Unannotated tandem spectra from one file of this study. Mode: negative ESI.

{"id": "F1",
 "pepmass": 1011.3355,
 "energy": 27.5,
 "mz_values": [71.0126,151.0029,178.9978,243.0298,255.0296,271.0247,272.0299,300.0274,301.0329,401.1817,609.1459,610.1490],
 "intensity_values": [2,3,2,6,17,38,3,65,5,16,100,9]}

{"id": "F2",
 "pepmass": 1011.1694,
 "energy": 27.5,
 "mz_values": [71.0126,83.0128,85.0283,89.0235,101.0233,107.0127,121.0287,124.0158,151.0029,152.0107,153.0184,169.0137,177.1279,178.9978,227.0343,243.0297,255.0301,269.0095,271.0246,284.0326,285.0396,299.0208,300.0277,401.1819,405.0630,418.0330,419.0409,421.0568,601.0625,609.1465,763.1145,764.1199,805.1250,925.1719,967.1775,968.1841],
 "intensity_values": [15,10,8,5,8,18,5,5,40,11,7,12,5,47,10,7,41,30,36,23,7,10,55,100,5,7,26,5,36,93,45,5,30,5,40,6]}

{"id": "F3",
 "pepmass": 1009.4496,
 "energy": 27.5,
 "mz_values": [71.0126,72.9919,73.0282,83.0126,85.0284,89.0232,99.0077,101.0232,113.0232,119.0337,123.0805,125.0235,131.0339,143.0339,149.0447,151.0027,161.0447,167.1073,191.0551,221.0656,285.0397,387.2009,405.2136,412.2221,447.2236,448.2270,491.2143,517.2274,609.1447,954.3375],
 "intensity_values": [52,3,47,16,6,15,4,48,20,8,2,4,5,5,9,2,17,4,3,5,4,4,3,2,100,6,3,13,2,2]}

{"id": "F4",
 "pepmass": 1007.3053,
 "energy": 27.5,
 "mz_values": [163.0024,187.0388,191.0555,227.0345,229.0500,255.0297,256.0345,257.0457,284.0326,285.0402,286.0431,301.0345,489.1039,490.1064,491.1100,505.0977],
 "intensity_values": [2,2,3,18,7,44,5,5,65,69,5,2,100,11,2,5]}

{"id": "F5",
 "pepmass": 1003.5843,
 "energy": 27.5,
 "mz_values": [71.0126,73.0283,80.0254,81.0332,83.0490,84.0204,85.0283,87.0074,89.0232,97.0646,101.0232,113.0234,119.0340,123.0444,125.0234,125.0961,137.0962,139.1120,151.1120,153.0911,155.1070,161.0449,171.1018,179.0552,193.1225,235.0819,247.2064,277.2172,278.2200,291.1967,309.2074,327.2177,397.1350,398.1378,415.1459,675.3593],
 "intensity_values": [26,4,6,6,17,6,5,5,21,5,22,11,7,4,8,5,61,4,5,6,27,6,67,5,12,10,7,60,6,58,20,9,100,9,33,4]}

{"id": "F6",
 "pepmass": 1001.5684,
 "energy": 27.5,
 "mz_values": [71.0125,83.0491,85.0284,89.0231,97.0280,97.0646,101.0232,113.0234,121.0646,123.0808,125.0232,125.0961,135.0808,137.0965,141.0912,151.1118,153.0908,161.0451,171.1016,181.1224,185.1175,201.1127,209.1174,213.1119,245.1902,263.2007,277.2169,289.1805,291.1965,292.1974,307.1909,307.2276,325.2008,325.2384,397.1344,415.1443],
 "intensity_values": [16,4,4,8,4,11,10,4,6,10,5,49,10,10,10,4,4,4,22,4,55,12,5,6,14,4,32,15,100,4,32,9,29,8,50,16]}

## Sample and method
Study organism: Morus alba
Mass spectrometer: Q Exactive
Title: Reference metabolome of Morus alba, several tissues, redundant spectra removed
